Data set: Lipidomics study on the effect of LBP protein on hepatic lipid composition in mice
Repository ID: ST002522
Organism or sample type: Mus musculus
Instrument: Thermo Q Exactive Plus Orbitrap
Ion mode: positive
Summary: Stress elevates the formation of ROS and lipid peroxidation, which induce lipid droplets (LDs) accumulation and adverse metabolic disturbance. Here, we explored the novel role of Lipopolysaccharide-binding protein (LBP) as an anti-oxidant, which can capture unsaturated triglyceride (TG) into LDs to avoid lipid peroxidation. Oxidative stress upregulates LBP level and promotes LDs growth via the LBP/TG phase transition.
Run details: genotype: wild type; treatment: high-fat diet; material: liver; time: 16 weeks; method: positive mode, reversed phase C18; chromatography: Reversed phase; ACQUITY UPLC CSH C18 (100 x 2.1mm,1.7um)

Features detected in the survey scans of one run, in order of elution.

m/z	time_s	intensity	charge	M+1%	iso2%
758.573	2	2.3e5	-	-	-
758.574	10	2.8e5	-	-	-
760.588	10	2.4e5	1	41	-
782.573	10	1.7e5	-	-	-
786.605	10	1.3e5	-	-	-
903.824	15	1.1e5	-	-	-
758.573	27	4.8e5	1	42	-
760.588	27	4.2e5	1	41	-
782.573	27	2.9e5	1	49	-
806.574	27	2.3e5	-	-	-
810.604	27	1.6e5	-	-	-
758.573	44	2.5e5	-	-	-
760.588	44	1.7e5	-	-	-
228.106	44	1.4e5	-	-	-
782.573	44	1.3e5	-	-	-
258.099	48	1.0e5	-	-	-
585.120	52	4.7e5	-	-	-
550.237	53	1.6e6	-	-	-
1193.386	53	1.0e6	-	-	-
1188.431	53	5.3e5	-	-	-
613.285	53	4.3e5	-	-	-
869.278	55	2.1e6	1	31	-
362.087	55	1.3e6	-	-	-
431.143	55	1.1e6	-	-	-
1026.377	55	9.7e5	-	-	-
537.170	55	9.1e5	-	-	-
313.127	55	7.1e5	-	-	-
792.247	55	6.8e5	-	-	-
649.222	55	6.0e5	-	-	-
288.076	55	4.5e5	-	-	-
1156.347	55	3.7e5	-	-	-
487.168	56	2.7e6	1	23	-
630.194	56	2.5e6	1	30	-
468.140	56	2.2e6	-	-	-
795.242	56	1.9e6	-	-	-
450.130	56	1.8e6	-	-	-
505.179	56	1.7e6	-	-	-
364.123	56	1.7e6	-	-	-
594.227	56	1.2e6	-	-	-
384.153	56	1.1e6	-	-	-
